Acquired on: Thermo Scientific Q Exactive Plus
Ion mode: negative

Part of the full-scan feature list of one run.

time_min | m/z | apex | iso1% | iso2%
1.56 | 401.2159 | 9.2e4 | - | -
1.56 | 329.0666 | 9.0e4 | - | -
1.57 | 205.0358 | 5.9e5 | 7 | -
1.57 | 455.1413 | 4.7e5 | 19 | -
1.57 | 294.0949 | 3.3e5 | - | -
1.57 | 477.2210 | 2.3e5 | - | -
1.57 | 343.0823 | 1.3e5 | - | -
1.57 | 491.2366 | 1.2e5 | - | -
1.57 | 253.0811 | 8.9e4 | - | -
1.58 | 147.0666 | 4.7e5 | 6 | -
1.58 | 308.1106 | 3.2e5 | - | -
1.58 | 304.0978 | 1.4e5 | - | -
1.58 | 288.1570 | 8.7e4 | - | -
1.60 | 188.0569 | 7.8e5 | 9 | -
1.60 | 129.0196 | 1.2e5 | - | -
1.60 | 173.0095 | 9.5e4 | - | -
1.61 | 404.1051 | 4.9e5 | 15 | 42
1.61 | 361.1075 | 4.7e5 | 14 | 24
1.61 | 276.0181 | 4.4e5 | 8 | -
1.61 | 133.0509 | 3.6e5 | - | -
1.61 | 491.1947 | 3.0e5 | 22 | -
1.61 | 237.0885 | 2.8e5 | 13 | -
1.61 | 368.1027 | 2.8e5 | - | -
1.61 | 284.0261 | 2.2e5 | 8 | -
1.61 | 369.1154 | 1.6e5 | 16 | -
1.61 | 576.2836 | 1.5e5 | 29 | -
1.62 | 372.1153 | 6.6e5 | 12 | 5
1.62 | 402.1636 | 5.4e5 | 16 | -
1.62 | 205.0656 | 4.0e5 | 9 | -
1.62 | 198.0752 | 2.6e5 | 6 | -
1.62 | 317.0213 | 1.0e5 | - | -
1.62 | 216.0340 | 8.9e4 | - | -
1.64 | 440.2143 | 2.3e5 | 20 | -
1.64 | 153.0326 | 1.7e5 | - | -
1.64 | 360.0995 | 1.5e5 | - | -
1.64 | 207.0878 | 1.4e5 | - | -
1.64 | 237.0079 | 1.0e5 | - | -
1.64 | 345.1422 | 3.5e5 | 14 | -
1.64 | 204.9816 | 1.7e5 | - | -
1.64 | 329.0856 | 1.2e5 | - | -
